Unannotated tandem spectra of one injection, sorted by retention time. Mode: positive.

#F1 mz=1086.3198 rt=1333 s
mass,intensity %
281.3003,36
299.2239,14
341.1571,28
355.2423,51
371.2727,16
429.1586,85
503.2065,85
557.3423,14
607.1549,16
759.5632,16
790.3253,11
829.4318,30
893.1138,11
982.3823,33
997.1024,17
1001.4123,36
1008.0554,12
1014.6923,20
1024.6315,17
1028.1161,11
1036.5275,77
1037.4895,100
1050.8785,15
1051.5146,32
1053.5575,11
1069.0123,15
1070.3114,29
1077.6228,37

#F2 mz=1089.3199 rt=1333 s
mass,intensity %
292.0968,47
355.0904,70
356.1534,57
357.1743,30
358.2459,36
371.0749,29
430.1231,50
431.1775,41
445.3154,22
446.2585,22
504.1912,100
518.1097,31
542.7012,64
691.6135,55
736.5309,28
749.6750,39
802.2604,38
818.5206,39
1004.5942,54
1007.3365,22
1025.6969,27
1031.1498,89
1038.9460,72
1040.1495,84
1054.0677,81
1071.5837,51
1073.2332,60
1087.5144,21

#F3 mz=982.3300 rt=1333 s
mass,intensity %
281.0258,14
282.0914,5
283.2020,7
341.0739,23
342.0466,11
343.0572,10
355.1516,58
356.0916,33
357.1704,43
371.2576,14
372.2708,6
373.2064,6
429.1220,100
430.1306,73
431.1341,90
445.1655,11
446.1700,5
447.2239,8
503.1537,11
504.1508,10
505.1993,11
650.8680,7
652.4629,6
653.2957,8
889.1853,7
890.4598,37
891.2757,97
894.1796,5

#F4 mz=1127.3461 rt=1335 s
mass,intensity %
366.1853,16
429.1687,17
537.1725,16
612.9666,10
669.9571,17
804.1650,26
871.3133,20
888.5895,17
905.1983,19
906.2538,14
952.2186,34
965.6351,39
986.9569,47
996.6399,13
1000.5323,19
1016.7386,20
1025.0547,11
1033.2354,14
1040.2081,100
1046.2638,18
1065.9933,9
1067.9869,13
1068.9589,19
1070.2618,18
1074.6622,23
1104.2875,45
1110.3510,25
1111.0323,45

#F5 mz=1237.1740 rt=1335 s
mass,intensity %
1013.1541,9
1027.0847,12
1100.1896,6
1101.0984,62
1114.3519,6
1115.2317,38
1131.3184,11
1188.0986,6
1189.1875,100
1203.2372,48
1204.5999,5
1205.2150,22
1221.0638,63

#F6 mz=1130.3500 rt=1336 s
mass,intensity %
281.2891,36
548.6090,36
760.1480,38
791.8493,26
831.9399,30
834.0995,64
861.2119,27
878.6931,20
887.7021,44
944.9432,59
948.7635,23
1014.5500,83
1029.4357,18
1042.1035,97
1043.0503,36
1045.6808,26
1056.6091,51
1058.5024,46
1073.9230,32
1075.6459,25
1086.6265,28
1088.2050,39
1094.1759,37
1096.0798,19
1108.4316,80
1112.2755,17
1113.0754,100
1114.3615,34

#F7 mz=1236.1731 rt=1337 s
mass,intensity %
1012.1276,8
1026.2120,15
1099.2516,14
1100.2091,60
1113.2355,7
1114.1893,44
1130.0310,10
1187.3138,11
1188.2202,100
1201.7056,9
1202.3467,38
1204.0994,36
1220.1909,66

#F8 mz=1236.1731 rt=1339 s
mass,intensity %
1011.0075,10
1025.0627,18
1099.0509,72
1113.0883,41
1128.9989,6
1187.0869,100
1201.1436,29
1203.1235,58
1218.6230,12
1219.2316,37

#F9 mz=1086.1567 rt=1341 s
mass,intensity %
965.1157,14
1053.0699,100
1068.0093,7
1069.1100,78

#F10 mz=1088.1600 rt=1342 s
mass,intensity %
898.3225,4
967.1746,12
1026.1440,4
1054.1449,14
1055.2072,100
1055.8531,5
1070.4124,16
1071.2778,81

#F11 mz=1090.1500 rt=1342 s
mass,intensity %
969.1181,22
1005.3082,6
1031.9351,4
1056.6018,30
1057.2684,66
1073.0007,100
1074.9974,6

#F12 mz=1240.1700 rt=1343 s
mass,intensity %
1014.7895,12
1026.8236,4
1028.9985,17
1101.2761,8
1102.2253,16
1103.0472,54
1115.0162,4
1116.2485,8
1117.1350,32
1133.2524,10
1191.0653,100
1205.1705,34
1206.4694,13
1207.1871,82
1222.3203,19
1223.1442,43

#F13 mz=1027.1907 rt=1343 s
mass,intensity %
147.0656,18
149.0447,97
167.0553,15
221.0842,53
225.0430,21
239.0948,20
281.0507,19
299.0615,15
341.0175,11
400.9841,20
460.9509,21
461.9517,13
462.9495,18
534.9691,17
535.9707,15
536.9681,26
594.9355,20
595.9363,22
596.9341,39
610.9871,15
654.9026,12
655.9029,13
656.9009,29
670.9543,16
728.9234,26
729.9222,40
730.9210,100
744.9734,27

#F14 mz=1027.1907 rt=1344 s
mass,intensity %
906.0967,8
907.0605,27
994.2562,33
995.1097,100
1010.4246,5
1011.1621,11

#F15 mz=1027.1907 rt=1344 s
mass,intensity %
147.0657,16
149.0448,86
167.0554,14
221.0843,49
222.0848,13
225.0430,21
239.0949,19
281.0511,18
299.0616,16
341.0177,11
344.9764,10
359.0284,10
400.9846,23
401.9850,14
460.9514,26
461.9514,18
534.9694,27
535.9708,26
594.9364,31
595.9372,40
608.9892,10
609.9890,13
654.9034,16
655.9036,30
669.9562,18
728.9227,44
729.9222,100
743.9752,27

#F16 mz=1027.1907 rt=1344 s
mass,intensity %
905.1443,10
906.1030,29
993.4323,31
994.1772,100
1009.4025,5
1010.1915,12

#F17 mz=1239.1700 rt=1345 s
mass,intensity %
521.1917,7
851.8616,6
939.3361,5
967.9479,7
1012.9150,9
1014.0566,14
1027.5292,6
1028.2272,9
1073.3641,6
1100.2465,10
1101.3879,14
1102.1396,70
1114.3981,7
1115.4070,34
1116.3220,64
1132.2582,16
1143.9270,5
1154.9403,8
1179.0015,6
1180.9711,8
1188.9116,9
1190.2697,100
1204.3196,37
1205.3378,19
1206.2338,90
1207.0540,7
1216.4058,8
1222.1566,45

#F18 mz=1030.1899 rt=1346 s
mass,intensity %
147.0656,21
149.0447,100
151.0411,22
167.0552,15
221.0841,49
222.0851,19
223.0800,17
225.0428,19
239.0950,22
281.0511,16
299.0614,15
402.9822,19
462.9476,23
536.9673,23
537.9673,17
538.9663,15
596.9341,32
597.9319,23
598.9339,28
656.9034,18
657.9005,18
658.9010,24
730.9214,51
731.9196,54
732.9181,90
744.9717,16
745.9733,16
746.9750,21

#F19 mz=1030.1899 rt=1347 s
mass,intensity %
907.0775,4
908.2152,9
909.0930,24
996.2816,24
997.1351,100
1012.4021,5
1013.1807,13

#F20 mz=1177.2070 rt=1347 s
mass,intensity %
879.0882,4
952.8717,10
967.1075,14
1040.9843,55
1055.2283,18
1128.3142,8
1129.2103,49
1142.1595,7
1143.1875,100
1143.8241,4
1145.2192,15
1160.5120,11
1161.2571,38

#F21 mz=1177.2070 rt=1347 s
mass,intensity %
878.0435,4
952.0493,8
966.1606,13
1039.2484,7
1040.1205,36
1053.3518,4
1054.2161,18
1127.5261,7
1128.1771,46
1142.1166,100
1144.1624,11
1160.0891,37

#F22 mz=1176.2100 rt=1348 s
mass,intensity %
743.0267,5
817.0584,4
877.0708,6
951.0831,13
965.1785,21
1039.1349,54
1053.1506,28
1127.1459,54
1140.6616,26
1141.3037,100
1143.2628,12
1159.2256,39

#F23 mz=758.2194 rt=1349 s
mass,intensity %
147.0661,14
149.0452,74
167.0558,12
207.0328,7
221.0849,52
222.0855,6
225.0435,35
239.0954,18
266.9995,5
281.0516,100
282.0520,17
285.0100,15
299.0623,79
300.0626,14
326.9664,10
341.0185,67
342.0187,14
344.9771,18
355.0708,48
356.0713,11
359.0291,58
360.0293,13
400.9854,5
415.0375,57
416.0380,16
429.0892,17
430.0905,5
475.0040,7

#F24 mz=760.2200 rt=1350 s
mass,intensity %
147.0658,18
149.0450,97
167.0555,15
221.0846,61
222.0851,18
225.0432,40
239.0952,20
281.0513,100
282.0517,43
283.0486,41
285.0096,15
299.0620,82
300.0624,37
301.0591,35
341.0179,54
342.0183,33
343.0159,41
344.9763,16
355.0703,41
356.0707,24
357.0678,29
359.0286,53
360.0290,29
361.0262,35
415.0369,39
416.0373,34
417.0352,47
431.0874,15

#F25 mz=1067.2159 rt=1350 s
mass,intensity %
429.3644,26
559.5969,21
613.0181,21
698.5320,46
706.5209,24
720.6095,22
781.3940,16
794.8979,20
809.3827,19
813.0172,39
831.1961,43
833.5665,35
836.7350,23
891.9821,24
901.6113,16
906.4055,62
918.6843,19
923.8580,38
937.5568,22
964.2247,23
983.5224,67
1010.6246,24
1024.2159,31
1030.9618,15
1032.1090,27
1049.9508,100
1050.9558,53
1059.5651,22

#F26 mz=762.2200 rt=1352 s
mass,intensity %
149.0447,100
151.0413,30
221.0841,56
222.0848,26
223.0803,29
225.0430,38
281.0508,75
282.0513,53
283.0480,70
284.0485,21
299.0616,62
300.0616,52
301.0587,65
302.0594,21
341.0170,35
342.0173,34
343.0150,54
344.0151,24
355.0698,24
356.0703,29
357.0672,42
359.0293,29
360.0282,32
361.0256,53
362.0262,22
416.0366,26
417.0345,49
418.0343,31

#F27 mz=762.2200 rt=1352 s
mass,intensity %
281.0645,79
282.1083,65
283.0823,89
284.0823,33
285.1162,15
299.0185,16
300.0594,11
301.1198,16
341.0628,10
342.0750,10
343.0630,20
344.1483,9
355.1588,8
356.1982,10
357.1132,17
358.1113,7
359.0728,7
417.0962,10
429.1221,21
430.1696,29
431.1223,63
432.1118,40
433.1343,29
503.1189,18
504.1915,45
505.1517,100
506.1445,87
507.1423,75

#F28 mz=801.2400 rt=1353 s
mass,intensity %
181.1211,26
249.1011,16
295.1024,58
353.0305,29
429.1797,10
430.2587,20
449.1130,17
455.3856,36
471.4428,9
544.4989,9
548.3242,6
601.4475,27
651.3698,16
688.5505,30
697.4385,21
739.7116,18
741.6927,13
783.7859,100

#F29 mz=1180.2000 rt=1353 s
mass,intensity %
954.2834,6
955.0887,12
967.2001,6
969.1209,15
1041.3075,11
1042.2279,17
1043.1311,55
1055.3662,5
1056.3677,4
1057.2114,20
1073.3459,7
1131.1355,70
1144.4796,21
1145.2905,100
1147.2334,10
1161.7693,4
1163.1105,18

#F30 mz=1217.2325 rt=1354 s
mass,intensity %
487.5079,27
533.1814,55
643.8398,61
721.5867,17
745.8062,26
766.6869,100
770.5970,23
790.0978,33
806.7013,59
875.2970,62
920.5894,21
967.9525,43
1040.5941,53
1042.1958,27
1048.5825,17
1059.6832,84
1068.6843,60
1112.3345,21
1130.3539,58
1133.1775,34
1134.0530,40
1158.9242,33
1166.4144,24
1180.6227,20
1182.2885,34
1201.0833,53
1202.5637,54

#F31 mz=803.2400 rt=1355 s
mass,intensity %
325.2209,22
357.2017,23
401.0314,46
419.0116,13
430.3676,15
455.6816,13
460.9957,69
485.4457,17
504.2274,13
508.4596,15
533.6017,38
543.5109,20
549.5104,14
551.0647,73
647.4592,22
653.3488,23
702.2048,54
715.0433,100
716.0864,58
729.3083,16
743.6517,26
756.3906,14
766.6981,16
771.5759,17
773.9460,30
779.8815,22
785.7422,20
786.9534,40

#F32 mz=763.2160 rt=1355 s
mass,intensity %
149.0447,96
150.0434,30
151.0415,80
221.0845,41
223.0806,57
227.0395,43
281.0508,46
282.0512,48
283.0479,100
284.0480,56
285.0446,41
299.0618,38
300.0616,40
301.0585,87
302.0592,43
303.0560,39
343.0149,60
344.0154,44
345.0121,55
357.0670,42
358.0678,27
359.0631,38
361.0260,68
362.0254,43
363.0227,46
417.0349,36
418.0341,37
419.0316,61

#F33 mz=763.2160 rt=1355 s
mass,intensity %
281.0247,29
282.0447,34
283.0178,88
283.9943,54
285.0269,47
286.0906,9
301.0765,12
303.0379,8
343.0122,19
344.0748,7
345.0064,12
357.0401,9
358.1238,10
359.0882,10
418.1121,7
419.0933,7
430.0428,9
431.1246,23
432.0868,30
433.0926,48
434.0864,16
435.0956,15
505.1428,31
506.1218,41
507.1108,100
508.1237,47
509.1039,54
747.1675,8

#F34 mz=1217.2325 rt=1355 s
mass,intensity %
463.2485,30
596.0008,29
734.3005,27
739.4092,25
753.3819,27
870.7800,32
878.8383,26
981.1383,39
985.2971,36
1010.9794,27
1019.5903,27
1030.6746,30
1032.3513,31
1041.6289,39
1074.3055,26
1084.8879,35
1087.5568,42
1120.6465,32
1127.2244,31
1129.0466,46
1142.3064,45
1156.7345,42
1158.0220,24
1159.6324,40
1185.0637,31
1198.9675,100
1199.7621,25
1201.0392,44

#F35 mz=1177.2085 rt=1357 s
mass,intensity %
953.0489,6
967.0944,13
1040.4393,7
1041.1407,30
1055.1256,18
1071.2241,7
1127.8761,4
1129.0698,34
1143.0497,100
1144.1184,4
1145.1255,10
1161.0602,13

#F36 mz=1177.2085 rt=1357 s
mass,intensity %
952.1088,10
965.2876,4
966.1245,10
1039.3370,9
1040.1155,38
1054.2111,16
1069.6429,6
1070.3676,6
1128.1132,42
1142.1632,100
1144.1221,10
1160.2175,14

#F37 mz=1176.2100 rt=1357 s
mass,intensity %
877.0984,4
891.0554,5
951.0112,14
965.0599,19
1039.0748,59
1053.1594,23
1069.1271,10
1127.0741,50
1141.1199,100
1143.2803,9
1159.3276,14

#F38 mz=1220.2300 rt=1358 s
mass,intensity %
745.5726,53
807.6489,51
816.5262,84
869.4935,28
871.4030,60
903.6189,29
965.6036,79
983.8945,39
997.9377,26
1048.4973,34
1054.6278,36
1059.9584,33
1062.4442,49
1074.5002,29
1077.7217,100
1088.9135,26
1099.5779,30
1128.0474,68
1135.4724,40
1160.2362,86
1161.0764,54
1162.3068,25
1173.8873,38
1175.7207,51
1187.5017,70
1188.3800,47
1202.6814,82
1204.1163,53

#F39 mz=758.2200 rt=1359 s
mass,intensity %
147.0654,15
149.0447,68
167.0552,10
207.0320,8
221.0841,52
223.0629,5
225.0427,31
239.0948,19
266.9991,6
281.0508,100
285.0092,13
299.0613,85
326.9653,12
341.0172,68
344.9758,19
355.0696,52
359.0280,66
400.9843,5
415.0362,62
429.0880,17
475.0019,8
503.1074,4

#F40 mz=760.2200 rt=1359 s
mass,intensity %
147.0654,22
149.0446,98
167.0550,17
221.0840,62
222.0842,15
225.0425,40
239.0947,23
281.0507,100
282.0510,39
283.0482,35
285.0092,14
299.0612,88
300.0617,34
301.0586,31
341.0171,59
342.0173,32
343.0147,36
344.9744,17
355.0692,41
356.0696,24
357.0670,25
359.0281,55
360.0286,30
361.0250,32
415.0359,47
416.0360,32
417.0342,45
429.0880,14

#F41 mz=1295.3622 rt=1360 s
mass,intensity %
281.1925,14
282.1430,7
325.1264,6
326.0592,4
341.1353,16
342.0735,5
355.0836,41
356.2249,23
371.2125,6
415.0272,4
429.1525,44
430.2772,19
446.3098,6
503.1098,18
504.0694,15
1244.5178,7
1258.5404,13
1259.5723,31
1260.4269,100

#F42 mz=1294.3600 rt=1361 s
mass,intensity %
267.2079,5
281.1713,18
325.1182,8
326.9102,5
341.0671,16
355.1975,68
359.0880,5
371.1693,11
429.0583,76
445.1899,13
502.5255,4
503.2194,43
576.9811,7
1243.3120,8
1257.7236,13
1258.7703,52
1259.4517,100

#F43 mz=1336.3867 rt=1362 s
mass,intensity %
447.1637,16
817.2944,20
823.9202,9
966.1337,45
974.0992,25
1085.0393,20
1150.8303,39
1160.1068,68
1247.1194,68
1248.1825,100

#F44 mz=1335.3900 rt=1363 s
mass,intensity %
502.1831,2
669.2649,6
752.5792,2
772.0488,2
890.9133,3
1015.6811,2
1024.8896,1
1047.8010,2
1050.5692,1
1093.6194,5
1112.9778,2
1173.2178,15
1187.1630,1
1195.0583,5
1210.2249,2
1234.6896,3
1243.2424,2
1245.1534,2
1246.3075,3
1247.2676,15
1248.4662,3
1264.8070,2
1271.9917,2
1275.4349,4
1300.5265,3
1307.2400,3
1317.3104,2
1335.4008,100

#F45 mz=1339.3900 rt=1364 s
mass,intensity %
415.1862,18
431.9652,10
724.8583,19
746.2675,8
971.2222,51
987.1690,32
993.2703,23
1027.1593,34
1087.5524,44
1095.4015,6
1163.6434,49
1169.2948,32
1178.0333,50
1249.2166,24
1251.1449,7
1252.0588,34
1272.3276,100
1285.6208,31
1321.0054,60
1322.5857,20

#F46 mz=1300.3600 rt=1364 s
mass,intensity %
113.9050,76
147.9915,68
301.9074,76
375.9288,80
529.2286,84
543.8583,79
547.5866,78
556.6808,81
766.9384,87
784.4688,100
877.8941,76
1035.8647,89
1116.1260,85

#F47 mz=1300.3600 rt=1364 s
mass,intensity %
1265.4023,100

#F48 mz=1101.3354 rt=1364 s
mass,intensity %
691.7252,21
753.5547,13
768.4664,13
835.8207,19
838.3678,26
846.1389,15
880.0326,17
885.9704,17
894.9808,20
903.0343,18
923.2120,15
932.3942,25
936.9794,17
940.0923,13
949.2983,13
996.6443,13
1001.0721,15
1014.0795,100
1015.0024,30
1017.3226,20
1035.5098,16
1041.8805,19
1043.1407,16
1060.9696,19
1076.7458,25
1083.8232,37
1084.9333,46
1094.0034,28

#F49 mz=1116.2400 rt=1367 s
mass,intensity %
295.2725,6
355.2462,6
683.3090,13
731.1366,5
770.5757,5
817.1535,15
831.1268,11
845.2904,7
891.2028,11
905.2646,30
978.6802,7
979.3359,54
993.2295,100
1009.3310,16
1026.2081,9
1027.2897,5
1028.0134,15
1051.9714,5
1067.1981,99
1072.1965,5
1075.2313,9
1081.2118,60
1083.1245,39
1086.8933,6
1094.9017,10
1098.2704,20
1099.1776,78
1100.4330,7

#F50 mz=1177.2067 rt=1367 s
mass,intensity %
757.9788,5
879.1634,5
952.9938,12
967.1977,9
1040.3317,9
1041.1311,37
1054.9353,27
1070.9547,27
1128.3668,12
1129.1737,47
1142.3666,14
1143.2192,37
1144.3937,5
1145.2991,16
1159.5500,6
1161.1249,100

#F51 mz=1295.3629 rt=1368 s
mass,intensity %
281.0299,42
327.0134,28
340.9881,11
342.1946,7
354.9406,50
356.0226,14
357.0619,12
428.8878,49
430.1464,51
431.1806,13
503.1517,46
505.1931,24
577.3142,9
579.0850,19
1081.8737,13
1090.0055,12
1099.0404,13
1101.9587,9
1161.1697,7
1173.1183,15
1211.7145,10
1245.6245,10
1258.8917,17
1260.0946,43
1261.2400,100
1263.1476,8
1278.2399,16
1278.8953,12

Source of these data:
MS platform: LTQ Velos ETD
Sample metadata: run type: blank; method: LC-MS/MS lipidomics, positive mode
Dataset: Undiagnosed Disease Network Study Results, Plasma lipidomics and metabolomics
